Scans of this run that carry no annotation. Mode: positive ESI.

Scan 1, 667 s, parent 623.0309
331.953, 70
351.960, 49
393.970, 172
413.976, 108
415.972, 62
455.989, 97
457.984, 45
475.995, 114
477.987, 240
540.007, 750
541.011, 105
558.014, 252
559.018, 53
623.030, 999

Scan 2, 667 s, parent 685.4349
123.041, 72
237.088, 58
297.178, 46
367.167, 44
683.556, 82
683.626, 280
685.434, 999

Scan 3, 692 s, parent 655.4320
197.079, 98
205.046, 55
216.929, 94
218.916, 64
226.948, 66
329.157, 65
343.215, 61
445.273, 307
446.278, 112
460.294, 728
461.300, 357
653.390, 70
653.514, 58
655.434, 999

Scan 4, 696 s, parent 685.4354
123.043, 57
137.060, 54
158.964, 57
209.079, 55
216.922, 112
232.107, 65
237.101, 65
283.128, 54
355.066, 73
369.184, 54
407.320, 61
683.574, 68
683.641, 223
685.437, 999

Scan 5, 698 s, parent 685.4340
115.963, 65
158.965, 81
194.009, 51
216.927, 66
226.950, 172
237.106, 50
326.175, 52
327.181, 52
329.156, 65
479.282, 50
627.595, 62
683.441, 65
683.629, 102
685.438, 999

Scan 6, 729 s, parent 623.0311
267.937, 58
331.953, 82
353.952, 90
391.974, 58
393.967, 121
415.973, 70
455.991, 155
457.989, 75
475.998, 166
477.990, 291
540.004, 716
541.010, 107
558.018, 340
623.033, 999

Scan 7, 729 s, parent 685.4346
163.076, 59
203.063, 53
216.919, 62
218.919, 48
226.952, 82
237.115, 54
251.087, 54
329.160, 61
369.181, 49
407.306, 61
683.315, 55
683.561, 74
683.629, 150
685.435, 999

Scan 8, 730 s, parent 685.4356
156.987, 54
158.961, 55
193.082, 58
216.920, 66
226.950, 99
249.113, 64
255.115, 45
291.157, 45
343.221, 50
601.987, 39
683.585, 44
683.626, 86
685.435, 999

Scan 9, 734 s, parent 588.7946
80.948, 439
82.946, 130
90.977, 644
123.041, 224
137.059, 198
158.963, 451
200.953, 153
216.923, 945
218.919, 179
226.952, 999
255.122, 160
315.190, 155
585.465, 153
586.047, 142

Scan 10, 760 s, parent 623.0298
123.040, 51
216.922, 62
226.954, 72
351.960, 96
393.968, 95
415.966, 72
455.983, 118
457.984, 68
475.993, 115
477.989, 262
540.007, 644
541.002, 96
558.015, 241
623.032, 999

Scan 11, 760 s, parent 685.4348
216.920, 105
226.951, 117
279.126, 52
280.210, 40
295.147, 41
333.135, 44
385.183, 43
407.302, 51
409.237, 62
627.567, 53
683.581, 44
683.628, 91
685.433, 999

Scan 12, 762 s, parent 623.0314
132.986, 75
158.965, 55
216.924, 106
331.952, 66
393.975, 51
413.969, 82
415.973, 96
455.984, 63
475.997, 118
477.988, 358
540.006, 816
541.000, 87
558.017, 317
623.033, 999

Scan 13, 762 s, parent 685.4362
80.949, 71
90.978, 59
123.040, 82
132.988, 53
226.951, 182
237.108, 69
293.137, 60
322.173, 51
323.151, 49
438.187, 50
497.271, 50
682.349, 57
683.627, 127
685.435, 999

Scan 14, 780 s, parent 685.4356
90.977, 27
123.035, 9
123.941, 11
216.919, 37
218.920, 12
226.949, 42
229.015, 10
367.216, 8
683.450, 14
683.622, 12
685.435, 999

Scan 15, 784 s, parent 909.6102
124.087, 445
206.136, 41
226.952, 220
247.165, 999
248.171, 117
336.926, 76
362.920, 51
420.876, 50
422.901, 39
430.911, 80

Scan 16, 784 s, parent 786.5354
90.983, 65
122.097, 999
123.099, 76
124.087, 688
125.089, 72
216.924, 166
218.919, 66
226.951, 205
352.897, 53
379.915, 53
386.853, 53
447.905, 56
516.888, 57
663.456, 51

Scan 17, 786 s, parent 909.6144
90.977, 41
124.087, 521
158.965, 86
216.922, 39
226.951, 331
247.166, 999
248.169, 240
352.903, 37
362.926, 148
430.917, 194
488.865, 39
490.871, 32
498.901, 63
566.886, 60

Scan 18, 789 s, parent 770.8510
90.977, 100
158.963, 101
200.953, 40
216.922, 32
226.950, 999
227.954, 59
294.936, 142
336.932, 32
362.925, 392
430.912, 281
431.919, 24
432.839, 29
498.907, 59
640.864, 21

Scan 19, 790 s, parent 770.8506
90.977, 39
158.964, 74
226.951, 999
227.958, 37
294.937, 113
362.925, 418
430.913, 315
431.915, 33

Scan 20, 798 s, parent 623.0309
289.942, 42
331.953, 59
393.971, 156
413.978, 89
415.971, 132
455.988, 164
457.983, 51
475.995, 152
477.989, 332
478.987, 48
540.007, 827
541.009, 84
558.017, 259
623.031, 999

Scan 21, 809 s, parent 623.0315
289.945, 43
331.953, 74
393.970, 111
413.975, 100
415.974, 118
455.985, 119
457.985, 47
475.994, 130
477.989, 261
478.993, 46
540.007, 856
541.011, 93
558.015, 236
623.032, 999

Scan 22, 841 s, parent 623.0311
331.953, 46
393.970, 108
413.974, 72
415.973, 73
455.988, 104
475.993, 121
477.989, 229
540.006, 748
541.007, 75
558.018, 215
623.031, 999

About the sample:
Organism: Homo sapiens
Instrument: maXis
Study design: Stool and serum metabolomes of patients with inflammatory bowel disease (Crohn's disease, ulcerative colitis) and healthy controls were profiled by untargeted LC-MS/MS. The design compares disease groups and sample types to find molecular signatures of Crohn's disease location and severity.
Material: standard mix
Run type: standard
Dataset: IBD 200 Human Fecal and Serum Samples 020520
